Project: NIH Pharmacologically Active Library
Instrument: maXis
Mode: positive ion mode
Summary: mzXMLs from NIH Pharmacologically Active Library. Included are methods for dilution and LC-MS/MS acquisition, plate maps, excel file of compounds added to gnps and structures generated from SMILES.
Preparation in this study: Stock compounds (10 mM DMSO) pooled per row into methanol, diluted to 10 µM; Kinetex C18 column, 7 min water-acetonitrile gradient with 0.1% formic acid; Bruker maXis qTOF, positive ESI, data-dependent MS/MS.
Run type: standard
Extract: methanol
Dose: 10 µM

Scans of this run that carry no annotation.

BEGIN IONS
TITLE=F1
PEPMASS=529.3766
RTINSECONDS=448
100.919 372
143.016 934
149.032 225
185.114 219
217.044 372
224.896 266
293.197 254
380.179 236
383.263 254
391.383 248
414.756 254
477.217 248
479.772 230
511.603 225
526.722 272
527.531 236
527.835 242
529.371 999
END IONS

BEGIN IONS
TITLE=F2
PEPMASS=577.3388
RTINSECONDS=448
140.920 206
143.012 206
170.934 206
209.983 201
212.227 256
240.956 999
242.952 452
243.829 186
243.956 201
374.161 221
409.149 186
411.133 246
417.249 201
533.385 236
539.428 201
559.418 191
574.408 351
575.400 296
END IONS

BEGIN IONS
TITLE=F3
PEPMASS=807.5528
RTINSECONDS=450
120.080 410
222.995 341
292.192 282
295.074 367
298.857 393
357.815 282
371.930 401
440.719 299
537.378 521
539.362 333
541.389 359
581.042 282
592.347 359
638.209 401
725.418 376
749.382 290
804.474 341
807.542 999
END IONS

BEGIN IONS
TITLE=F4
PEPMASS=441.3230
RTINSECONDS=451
126.977 169
132.080 210
159.138 201
182.820 187
185.120 237
197.028 210
215.086 182
215.148 169
216.171 196
228.122 192
233.109 187
236.969 205
271.900 269
327.173 201
352.668 210
359.251 178
427.257 196
441.320 999
END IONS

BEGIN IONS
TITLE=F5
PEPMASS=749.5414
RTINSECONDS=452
71.043 225
177.109 202
193.004 225
235.015 202
275.125 216
363.139 206
538.384 220
599.431 277
605.998 206
678.358 258
700.948 239
709.386 999
710.384 295
711.374 370
715.407 206
726.470 225
746.481 206
749.531 502
END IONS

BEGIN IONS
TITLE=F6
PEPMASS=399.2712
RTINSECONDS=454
59.047 101
103.108 109
109.958 97
111.116 93
131.084 208
131.105 107
132.086 137
141.067 116
144.054 93
156.092 147
159.080 999
160.085 162
183.115 164
199.107 112
210.101 103
245.145 103
341.157 95
397.295 99
END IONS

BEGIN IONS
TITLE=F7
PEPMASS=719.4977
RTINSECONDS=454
117.091 228
227.134 232
274.881 232
320.856 232
337.879 228
379.740 232
389.271 200
438.341 251
441.212 218
475.153 205
505.328 214
524.363 218
600.469 205
655.246 195
661.440 195
665.408 209
671.945 237
719.488 999
END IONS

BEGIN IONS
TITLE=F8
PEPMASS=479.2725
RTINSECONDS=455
111.948 86
119.088 90
128.000 97
133.091 70
137.056 66
175.109 86
222.960 72
227.197 99
260.926 101
272.866 101
291.126 79
293.903 75
305.922 75
312.699 68
416.177 86
443.432 79
460.846 95
479.268 999
END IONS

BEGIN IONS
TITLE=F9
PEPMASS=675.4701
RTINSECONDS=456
140.118 194
200.906 166
201.123 173
218.916 135
363.182 159
379.210 152
387.236 169
424.181 135
495.251 242
537.377 283
538.394 131
551.388 149
585.403 135
601.978 131
607.388 225
629.446 138
655.425 159
675.466 999
END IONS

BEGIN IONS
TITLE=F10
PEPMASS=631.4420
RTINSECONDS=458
79.911 130
117.092 109
129.991 102
130.919 91
158.957 93
207.040 117
223.057 91
298.965 100
331.207 96
355.080 139
357.066 93
375.282 91
402.294 102
586.438 104
627.809 111
629.423 135
629.700 126
631.437 999
END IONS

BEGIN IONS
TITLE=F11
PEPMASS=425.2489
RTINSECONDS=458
91.053 485
129.062 382
167.086 617
169.099 404
181.105 463
182.102 543
192.103 411
211.149 521
265.098 654
278.106 433
309.124 551
319.155 448
335.159 463
363.162 566
365.190 580
367.174 478
383.198 999
409.210 632
END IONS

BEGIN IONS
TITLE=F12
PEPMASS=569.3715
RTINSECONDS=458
121.105 763
129.989 818
177.109 654
179.981 708
182.094 726
183.164 872
204.115 999
209.041 981
219.113 944
233.148 763
243.084 818
390.257 726
495.055 672
543.629 763
558.059 672
565.238 854
566.488 908
567.366 799
END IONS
